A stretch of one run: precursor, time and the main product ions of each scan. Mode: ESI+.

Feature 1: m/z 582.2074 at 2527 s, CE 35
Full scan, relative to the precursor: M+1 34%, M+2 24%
223.1288	49
355.1800	126
370.9942	999
371.9444	138
518.8457	109

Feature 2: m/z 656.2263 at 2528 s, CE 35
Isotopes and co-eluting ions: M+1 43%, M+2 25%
191.0735	32
207.1176	133
223.1729	247
267.0103	104
281.1988	61
297.0976	95
355.1235	528
370.4028	72
371.0576	999
429.0934	54
444.9640	399
592.4984	154
593.1276	82
609.9029	44
638.0737	45

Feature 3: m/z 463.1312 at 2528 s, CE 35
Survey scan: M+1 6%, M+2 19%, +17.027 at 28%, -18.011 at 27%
149.0023	46
187.1425	36
191.0198	76
193.0257	229
194.0835	157
195.1656	80
207.1368	192
208.2236	185
209.1364	260
210.2422	54
211.2156	69
226.0413	43
247.0251	31
281.0942	30
296.8948	60
299.3273	54
308.0975	43
325.1111	32
343.2536	61
371.1283	166
381.2516	89
382.3901	53
399.1161	271
400.1950	90
416.9708	191
417.7686	51
421.6551	115
422.3973	49
427.3581	40
444.8405	999
445.7910	35
448.2476	52

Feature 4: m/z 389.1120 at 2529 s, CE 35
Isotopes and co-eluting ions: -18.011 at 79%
133.1427	38
135.0724	159
136.0417	117
137.0940	76
149.1728	115
166.7935	59
223.0268	71
281.1996	39
296.9938	999
325.1248	49
326.0847	52
343.2280	62
344.2995	40
347.8298	30
370.4339	56
371.2357	180

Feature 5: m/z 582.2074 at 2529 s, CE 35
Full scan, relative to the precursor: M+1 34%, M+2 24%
223.0291	43
355.0639	66
356.1586	176
371.1185	796
372.1186	999
519.1469	47
519.9487	164
537.1918	49
565.0928	31

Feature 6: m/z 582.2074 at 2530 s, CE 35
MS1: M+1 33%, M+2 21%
223.1714	36
355.0839	134
370.9633	999
372.0299	134
518.9019	89

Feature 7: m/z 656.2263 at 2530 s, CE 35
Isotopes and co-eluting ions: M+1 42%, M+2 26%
207.1096	77
223.1272	192
267.0738	105
281.2754	46
297.0874	66
355.1024	558
371.0158	999
429.1320	89
444.9595	411
592.6057	161

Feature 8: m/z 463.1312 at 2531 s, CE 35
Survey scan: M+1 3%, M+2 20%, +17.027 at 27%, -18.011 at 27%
149.1391	78
159.1516	48
191.1953	70
192.0926	55
193.0767	519
194.1034	358
195.2036	134
207.0244	474
208.1928	296
209.1363	203
210.1285	70
211.1337	100
212.1096	45
225.2601	72
226.1595	87
261.2413	62
297.1437	174
297.8990	82
308.0500	50
323.3681	73
343.2843	68
370.9545	176
375.3927	82
381.2320	147
382.3419	100
399.0728	580
400.1580	178
417.0589	166
421.9725	289
427.0624	227
433.1697	65
434.4939	59
439.7544	60
444.9565	999
445.9118	146
447.7883	91

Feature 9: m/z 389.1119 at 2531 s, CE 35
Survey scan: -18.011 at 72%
133.0594	43
135.0568	138
136.1219	72
137.1237	61
149.1578	129
166.8756	95
223.0872	66
281.1582	50
296.9745	999
325.4016	56
343.0672	65
370.3174	32
371.1718	224

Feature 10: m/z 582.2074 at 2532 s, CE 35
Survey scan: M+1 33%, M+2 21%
223.0583	40
224.1762	35
282.2594	34
355.0545	64
356.2026	230
371.1306	613
372.0972	999
445.9199	36
519.2620	51
519.9808	192
537.4151	37

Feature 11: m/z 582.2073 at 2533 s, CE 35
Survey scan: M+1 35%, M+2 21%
223.0487	45
355.0883	123
370.9825	999
372.0446	143
518.7715	136
519.9353	31

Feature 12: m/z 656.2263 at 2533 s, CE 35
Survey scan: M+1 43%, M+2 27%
207.1176	91
223.0763	231
267.1381	90
281.1498	39
341.0598	52
355.0622	529
370.9705	999
429.1163	101
444.4826	67
445.1220	392
592.6154	276
609.9189	45

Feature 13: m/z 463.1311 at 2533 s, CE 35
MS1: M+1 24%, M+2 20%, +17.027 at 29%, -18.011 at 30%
149.0894	59
167.1445	51
191.0771	39
192.9911	285
194.1929	305
195.0383	42
207.1497	291
208.0706	237
209.1271	144
209.9036	44
223.1946	41
225.1521	119
226.2281	62
231.8368	35
242.9844	41
308.0482	49
343.2220	37
344.2456	41
349.1130	79
370.6619	74
371.3099	91
381.4542	62
382.4423	120
385.4173	41
398.9336	173
406.8187	73
416.8621	33
418.2102	48
422.0781	68
429.0186	87
440.0880	61
444.9292	999
446.2961	66
448.0024	60
453.2487	57
454.0732	40

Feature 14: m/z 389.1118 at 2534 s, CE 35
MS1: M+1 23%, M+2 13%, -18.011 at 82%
133.0250	32
135.1292	136
136.0880	90
137.1396	66
149.0534	103
166.9803	76
223.1855	51
281.0747	33
297.0134	999
325.1157	35
342.6574	32
370.3438	34
371.1642	145

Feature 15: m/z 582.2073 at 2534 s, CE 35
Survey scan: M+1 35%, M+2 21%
355.0670	55
356.1509	180
370.9475	408
371.9591	999
519.9610	174

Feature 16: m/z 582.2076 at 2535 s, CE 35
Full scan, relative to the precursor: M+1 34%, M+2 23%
223.1166	41
355.1173	116
370.9860	999
371.9774	120
518.7038	104

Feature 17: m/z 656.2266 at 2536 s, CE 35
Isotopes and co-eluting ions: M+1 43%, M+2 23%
191.0117	34
207.1255	171
223.1833	265
267.1279	88
281.1668	73
297.1625	48
355.0200	533
370.9457	999
388.9262	38
428.9307	97
445.0225	585
592.3609	102
593.0695	125
599.5024	33
610.0623	42
638.4012	80

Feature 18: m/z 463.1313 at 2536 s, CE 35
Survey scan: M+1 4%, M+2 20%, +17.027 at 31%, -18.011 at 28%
191.1854	53
193.1547	197
194.0533	198
195.0703	102
207.1704	158
208.1673	164
209.1385	103
210.1839	31
212.9944	50
225.0564	39
251.2692	34
297.0602	33
339.4005	36
370.3860	39
371.2195	95
381.4072	80
382.0225	31
399.1749	228
400.3018	80
407.2535	30
416.9253	188
427.1267	67
430.7594	35
444.3438	127
444.9621	999
446.1057	45
448.1472	109

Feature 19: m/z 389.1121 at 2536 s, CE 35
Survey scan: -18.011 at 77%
133.0605	37
135.0423	136
136.0675	86
137.0876	87
149.1213	86
166.9866	43
223.1531	40
297.0005	999
325.2208	33
326.0609	33
343.1379	65
344.2475	48
370.0894	35
371.0303	198

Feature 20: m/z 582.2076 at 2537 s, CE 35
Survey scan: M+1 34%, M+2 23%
223.2354	39
281.0815	32
355.0417	77
356.1275	126
370.9613	585
372.0278	999
519.7502	147

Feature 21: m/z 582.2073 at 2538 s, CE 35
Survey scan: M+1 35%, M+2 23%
223.1732	36
355.1251	115
370.9959	999
372.1416	129
518.7746	102

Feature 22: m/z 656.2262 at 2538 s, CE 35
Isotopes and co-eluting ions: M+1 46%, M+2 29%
190.9932	49
207.1498	166
223.0643	187
267.0725	137
281.1328	105
296.8255	82
355.1664	619
370.9610	999
429.1921	131
444.9706	435
592.0912	39
592.8348	157
609.9868	38
637.5253	38

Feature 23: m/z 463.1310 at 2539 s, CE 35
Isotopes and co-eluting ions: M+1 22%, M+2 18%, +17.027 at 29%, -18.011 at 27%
165.9612	38
190.9867	65
193.1558	283
194.1086	250
195.1890	141
207.0317	304
208.1627	189
209.0967	175
210.0865	91
223.0933	76
225.0689	48
226.2146	59
234.1222	48
281.0222	34
297.2972	41
308.1836	66
325.3763	69
326.1992	44
342.9223	66
370.8758	114
371.6900	34
380.8715	32
382.2617	98
399.2279	96
399.8611	126
400.4690	55
417.0771	149
417.8261	65
422.2464	78
429.1708	72
434.1691	39
435.2910	60
439.7513	49
444.9877	999
447.8916	171

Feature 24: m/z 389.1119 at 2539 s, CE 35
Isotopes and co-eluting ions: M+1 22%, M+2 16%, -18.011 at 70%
133.0137	33
135.1057	163
136.1107	112
137.1732	98
149.1617	113
167.0174	49
223.2021	46
281.1163	43
296.9420	999
325.2217	58
343.0424	90
371.0914	174
372.2229	42

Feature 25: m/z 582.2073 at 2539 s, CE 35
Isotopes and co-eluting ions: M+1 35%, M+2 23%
207.1638	50
223.1591	48
224.1209	39
355.1288	98
356.1981	163
371.0009	625
371.9961	999
445.8878	31
503.9026	34
519.7033	174
564.5172	31
565.3098	35

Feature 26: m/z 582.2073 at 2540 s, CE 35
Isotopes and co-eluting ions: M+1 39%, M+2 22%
223.0994	49
355.1364	125
370.9363	999
372.0277	148
518.8326	132

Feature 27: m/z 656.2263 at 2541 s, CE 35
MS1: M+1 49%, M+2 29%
207.1798	139
223.1113	315
225.0683	44
267.1539	115
281.2631	41
297.0567	72
355.1149	606
371.0613	999
429.1205	84
444.9730	482
592.1705	81
592.7827	112
637.4916	58
638.3818	62

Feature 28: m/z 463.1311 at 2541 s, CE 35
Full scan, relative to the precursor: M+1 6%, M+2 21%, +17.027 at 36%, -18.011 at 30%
169.0700	53
177.0849	32
193.1463	392
194.1046	166
195.1242	119
207.1421	232
208.1763	115
209.1330	100
210.0953	82
210.9985	71
212.9449	44
223.2183	95
225.8254	55
226.9940	49
296.9625	109
325.2586	70
337.1638	42
343.4130	55
360.9982	50
370.9554	288
381.1959	92
382.0971	109
399.1172	326
400.0717	176
404.4442	72
405.4095	57
416.7780	68
421.1195	55
422.0538	141
427.2200	138
429.1610	125
440.2255	61
444.5143	309
445.1812	999
448.0178	73
449.6764	41

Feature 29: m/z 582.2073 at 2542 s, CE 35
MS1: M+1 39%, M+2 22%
223.1543	32
355.0830	75
356.1641	168
370.9846	506
372.0135	999
519.8593	189

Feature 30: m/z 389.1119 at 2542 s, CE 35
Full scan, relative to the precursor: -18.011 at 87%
135.0511	102
136.0824	132
137.1057	94
149.1021	78
151.1012	55
167.0464	100
223.1546	70
281.1425	45
297.0612	999
307.2144	44
325.1133	62
326.2255	48
343.0970	63
344.1002	61
347.7195	37
370.3993	53
371.0787	207

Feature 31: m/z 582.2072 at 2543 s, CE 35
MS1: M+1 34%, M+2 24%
223.1012	34
355.1147	114
371.0123	999
371.9150	121
518.8850	86

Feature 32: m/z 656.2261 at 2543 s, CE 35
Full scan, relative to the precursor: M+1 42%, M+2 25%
207.1513	147
223.1281	231
267.1344	120
281.1978	54
297.1407	48
355.1689	511
371.0858	999
428.9786	119
445.0253	434
592.6935	152
637.7468	58

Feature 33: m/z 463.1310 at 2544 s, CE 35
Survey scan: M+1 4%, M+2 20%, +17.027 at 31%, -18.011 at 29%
192.0252	34
193.1137	469
195.1478	178
208.1477	388
209.0392	277
210.0231	86
211.1823	51
224.7455	39
226.0648	113
227.1951	81
253.2028	33
297.0187	85
298.0378	53
307.8330	65
312.3627	64
325.3047	58
326.2501	31
343.2321	51
366.7119	33
381.1782	57
382.0568	109
385.3026	42
399.1917	497
400.1159	98
401.2605	36
416.2017	41
417.3723	154
418.1062	74
421.8658	153
426.9451	95
429.1404	56
439.8105	59
442.4028	66
444.3938	157
445.3556	999
448.0772	105

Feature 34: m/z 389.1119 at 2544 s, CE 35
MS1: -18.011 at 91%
133.1088	42
135.1290	138
136.1245	73
137.1402	71
149.0544	129
166.8462	83
223.1108	62
297.0406	999
324.7734	41
343.3099	66
344.1453	45
370.4143	60
371.2530	146

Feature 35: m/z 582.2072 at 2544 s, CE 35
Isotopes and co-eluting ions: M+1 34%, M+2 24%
207.1916	33
223.1519	43
355.1255	70
356.1560	134
370.9689	602
371.9502	999
445.9768	42
519.1930	57
519.8746	121
537.1473	39
565.2191	44

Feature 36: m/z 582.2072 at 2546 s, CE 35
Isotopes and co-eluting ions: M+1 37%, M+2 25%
223.1417	55
355.1424	117
371.0023	999
372.0486	104
518.7897	95

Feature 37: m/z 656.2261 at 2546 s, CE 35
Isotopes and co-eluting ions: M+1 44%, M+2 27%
191.1782	32
207.1660	124
223.0620	247
267.0807	162
281.1372	33
297.0702	82
355.1130	665
371.0586	999
428.9520	112
444.9203	474
592.5888	168
610.3421	49
638.1078	66

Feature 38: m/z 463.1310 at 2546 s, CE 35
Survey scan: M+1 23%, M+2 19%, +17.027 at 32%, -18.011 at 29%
153.0191	73
193.0892	428
194.0778	407
195.1895	220
207.1663	266
208.0963	341
211.0758	117
226.9459	54
265.2726	48
297.2697	66
302.1767	51
308.1313	56
321.7703	49
325.3189	64
337.1511	51
343.1815	149
349.0627	47
370.8020	172
381.0595	143
382.1123	73
398.1623	82
399.2726	463
400.2047	255
417.0908	132
418.1833	106
418.9523	59
421.9807	252
422.7619	128
427.1589	216
428.9276	84
435.4579	49
438.9579	92
444.3342	249
445.0739	999
445.7820	51
453.8917	110

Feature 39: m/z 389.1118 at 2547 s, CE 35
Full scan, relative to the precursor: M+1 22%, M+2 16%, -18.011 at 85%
133.1546	43
135.0399	190
136.0548	133
137.1709	62
149.1368	125
152.1634	32
223.1337	41
297.0489	999
325.1262	92
343.3325	53
370.4225	67
371.1765	143

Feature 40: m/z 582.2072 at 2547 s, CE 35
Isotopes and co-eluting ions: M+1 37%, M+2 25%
223.1539	50
224.1617	51
355.0292	103
356.0321	158
370.9906	580
372.0806	999
519.0590	35
519.8646	135
537.1275	48

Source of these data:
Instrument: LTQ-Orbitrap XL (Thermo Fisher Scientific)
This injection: a blank or control run
Data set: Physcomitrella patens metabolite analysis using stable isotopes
